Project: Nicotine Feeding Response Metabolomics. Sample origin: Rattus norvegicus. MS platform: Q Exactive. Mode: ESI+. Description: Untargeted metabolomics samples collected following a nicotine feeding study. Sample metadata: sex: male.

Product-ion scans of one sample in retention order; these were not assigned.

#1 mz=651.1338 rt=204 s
'76.0080': 4 / '85.9364': 4 / '149.0196': 4 / '154.1071': 4 / '164.8551': 4 / '170.9027': 4 / '203.8762': 5 / '243.2489': 5 / '248.2187': 5 / '287.0602': 6 / '315.0802': 100 / '316.0832': 13 / '329.8282': 4 / '355.0311': 4 / '359.0440': 18 / '481.0298': 5 / '482.1484': 5 / '532.9391': 5

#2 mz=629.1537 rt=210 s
'132.0034': 2 / '132.0656': 2 / '193.9063': 2 / '203.0777': 4 / '204.0252': 6 / '279.0563': 4 / '293.0987': 3 / '315.0805': 20 / '337.0625': 100 / '338.0661': 12 / '396.4068': 2 / '530.5364': 2

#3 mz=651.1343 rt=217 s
'60.0404': 3 / '63.9817': 3 / '89.0599': 7 / '285.9547': 4 / '315.0803': 100 / '316.0843': 11 / '359.0457': 25 / '359.0639': 5 / '406.2992': 5 / '413.3090': 4 / '484.2509': 5 / '581.7858': 4

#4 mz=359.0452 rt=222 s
'61.9121': 3 / '62.9822': 11 / '68.9611': 4 / '91.8915': 9 / '107.0105': 5 / '132.0034': 11 / '187.9666': 5 / '199.9915': 11 / '204.0248': 12 / '217.0346': 5 / '218.0380': 5 / '255.0337': 11 / '269.0486': 53 / '270.0525': 8 / '287.0590': 17 / '301.0394': 12 / '315.0530': 6 / '359.0456': 100

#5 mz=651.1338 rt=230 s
'52.0695': 2 / '88.0863': 3 / '89.0601': 6 / '98.9545': 3 / '133.0863': 5 / '212.1097': 4 / '224.2516': 3 / '249.9286': 4 / '265.2350': 3 / '315.0803': 100 / '316.0838': 12 / '339.8561': 4 / '359.0447': 26 / '360.0485': 3 / '397.8609': 3

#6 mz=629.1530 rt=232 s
'80.0959': 2 / '91.8916': 4 / '114.9456': 2 / '141.9119': 2 / '203.0772': 4 / '204.0251': 7 / '279.0568': 4 / '315.0806': 20 / '331.0453': 5 / '337.0626': 100 / '338.0661': 12 / '421.1728': 2 / '431.1557': 3 / '445.2124': 2 / '448.7970': 2 / '590.3792': 3

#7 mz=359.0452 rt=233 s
'58.0657': 5 / '62.9822': 8 / '81.0635': 6 / '127.8713': 5 / '132.0035': 6 / '134.9574': 5 / '191.1420': 5 / '199.9915': 18 / '204.0251': 17 / '226.0070': 7 / '257.0487': 11 / '259.2393': 6 / '264.1625': 5 / '269.0485': 47 / '287.0590': 16 / '301.0395': 13 / '339.0374': 9 / '359.0454': 100

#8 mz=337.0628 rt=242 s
'62.9823': 2 / '103.9847': 3 / '132.0036': 16 / '138.0532': 6 / '146.0195': 5 / '160.0347': 4 / '164.0296': 3 / '175.0457': 8 / '178.0095': 7 / '203.0773': 12 / '204.0250': 26 / '205.0287': 3 / '217.0566': 6 / '221.0882': 3 / '233.0512': 5 / '247.0664': 8 / '279.0566': 17 / '337.0627': 100

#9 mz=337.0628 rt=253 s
'62.9822': 4 / '132.0036': 15 / '138.0531': 6 / '146.0191': 5 / '160.0348': 2 / '164.0297': 4 / '175.0458': 8 / '178.0091': 4 / '203.0773': 9 / '204.0248': 22 / '217.0561': 7 / '221.0878': 5 / '233.0515': 4 / '247.0665': 4 / '265.0653': 2 / '279.0565': 11 / '317.0563': 3 / '337.0625': 100

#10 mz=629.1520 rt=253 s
'91.8893': 3 / '91.8918': 5 / '132.0033': 4 / '189.0712': 3 / '191.2234': 3 / '203.0777': 4 / '204.0250': 5 / '214.7602': 3 / '247.0677': 5 / '258.1835': 4 / '315.0803': 21 / '337.0626': 100 / '338.0654': 12 / '353.4112': 3 / '365.1889': 3 / '450.7440': 3 / '591.0055': 4 / '620.8389': 4

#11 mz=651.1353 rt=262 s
'84.0638': 4 / '120.9067': 4 / '136.9588': 4 / '204.1883': 4 / '234.1745': 5 / '269.0491': 6 / '315.0800': 100 / '316.0834': 15 / '354.8051': 5 / '359.0453': 28 / '497.4170': 5 / '539.6443': 5

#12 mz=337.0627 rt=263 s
'62.9822': 3 / '80.9482': 3 / '132.0037': 18 / '138.0531': 7 / '146.0195': 5 / '160.0349': 3 / '175.0457': 7 / '178.0094': 6 / '203.0771': 13 / '204.0248': 22 / '217.0563': 6 / '221.0876': 4 / '233.0512': 5 / '247.0668': 6 / '261.0462': 3 / '265.0658': 4 / '279.0568': 16 / '337.0627': 100

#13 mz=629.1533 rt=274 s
'50.0355': 4 / '75.0245': 5 / '91.8911': 18 / '150.0892': 5 / '151.8704': 5 / '204.0247': 7 / '212.2106': 6 / '238.0867': 6 / '251.9733': 6 / '286.8833': 6 / '315.0801': 23 / '337.0624': 100 / '338.0652': 7 / '362.9363': 7 / '430.5071': 6

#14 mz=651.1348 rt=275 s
'63.9332': 6 / '168.1257': 6 / '275.7961': 7 / '315.0805': 100 / '316.0833': 11 / '359.0443': 32 / '367.6855': 8 / '375.6691': 7 / '423.8457': 8 / '505.6548': 7 / '518.1026': 7 / '553.0944': 6

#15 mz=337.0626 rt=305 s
'54.9559': 2 / '61.9221': 3 / '67.9432': 3 / '80.9480': 7 / '132.0037': 14 / '138.0533': 5 / '164.0292': 4 / '175.0461': 10 / '178.0093': 6 / '203.0775': 9 / '204.0247': 25 / '217.0564': 4 / '233.0511': 4 / '247.0668': 5 / '279.0573': 11 / '298.1745': 3 / '337.0622': 100

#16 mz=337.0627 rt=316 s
'62.9822': 3 / '80.9480': 9 / '132.0035': 11 / '146.0193': 7 / '175.0461': 4 / '178.0092': 5 / '203.0777': 11 / '204.0249': 29 / '217.0558': 5 / '221.0505': 4 / '229.8704': 4 / '247.0671': 12 / '251.0806': 4 / '279.0566': 15 / '279.9598': 4 / '337.0627': 100

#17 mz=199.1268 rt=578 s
'90.9768': 11 / '118.0403': 3 / '136.0512': 3 / '159.0669': 3 / '160.0746': 3 / '169.0795': 25 / '171.0921': 5 / '177.0086': 2 / '181.1160': 100 / '182.1192': 7 / '199.1269': 12

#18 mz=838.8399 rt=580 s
'90.9768': 38 / '91.8919': 2 / '106.9510': 3 / '135.9937': 2 / '158.9644': 50 / '216.9410': 2 / '226.9519': 100 / '242.9263': 5 / '294.9397': 4 / '315.0575': 2 / '325.1185': 2 / '346.8662': 2 / '362.9268': 17 / '430.9141': 9 / '609.4755': 3 / '629.6619': 3 / '730.4628': 2 / '817.5634': 3

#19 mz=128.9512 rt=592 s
'60.0449': 3 / '77.9991': 11 / '84.0810': 3 / '86.0066': 9 / '87.0043': 100 / '87.0555': 3 / '88.9528': 10 / '96.0095': 10 / '97.0079': 3 / '98.0138': 6 / '110.0204': 6 / '111.9687': 5 / '112.9671': 9 / '113.9641': 65

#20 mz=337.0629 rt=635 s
'78.9544': 6 / '94.0501': 6 / '101.0089': 7 / '132.0035': 12 / '166.1577': 7 / '175.0458': 10 / '178.0094': 7 / '193.9091': 7 / '197.0766': 8 / '203.0773': 18 / '204.0248': 25 / '215.0873': 23 / '247.0674': 7 / '265.0659': 11 / '267.0459': 9 / '277.0389': 7 / '331.7343': 7 / '337.0630': 100

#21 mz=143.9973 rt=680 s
'56.9653': 2 / '72.0811': 3 / '84.9599': 100 / '100.1122': 29 / '102.9705': 15 / '103.9558': 3 / '114.1155': 4 / '116.9722': 2 / '120.0239': 3 / '120.9813': 4 / '121.9665': 12 / '122.0196': 3 / '125.9867': 5 / '143.9971': 3

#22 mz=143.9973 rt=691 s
'56.9653': 2 / '72.0811': 2 / '84.9599': 100 / '100.1122': 26 / '102.9705': 17 / '114.1155': 5 / '116.9721': 3 / '120.0239': 3 / '120.9812': 5 / '121.9665': 9 / '122.0197': 3 / '125.9866': 4 / '143.9973': 4

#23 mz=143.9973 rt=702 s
'56.9653': 2 / '72.0811': 2 / '84.9599': 100 / '100.1122': 29 / '102.9705': 16 / '114.1155': 4 / '116.9722': 2 / '120.0240': 3 / '120.9812': 6 / '121.9665': 6 / '122.0197': 4 / '125.9866': 4 / '143.9972': 2

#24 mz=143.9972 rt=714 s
'56.9653': 2 / '72.0811': 3 / '84.9599': 100 / '100.1122': 29 / '102.9704': 15 / '114.1154': 4 / '116.9721': 3 / '120.0239': 4 / '120.9811': 5 / '121.9664': 5 / '122.0194': 3 / '125.9866': 4 / '143.9971': 3

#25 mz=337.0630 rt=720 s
'58.9611': 7 / '85.1094': 6 / '91.8907': 9 / '95.9813': 8 / '146.1864': 7 / '174.7981': 8 / '203.0774': 11 / '204.0247': 13 / '215.0872': 16 / '252.9303': 8 / '337.0628': 100
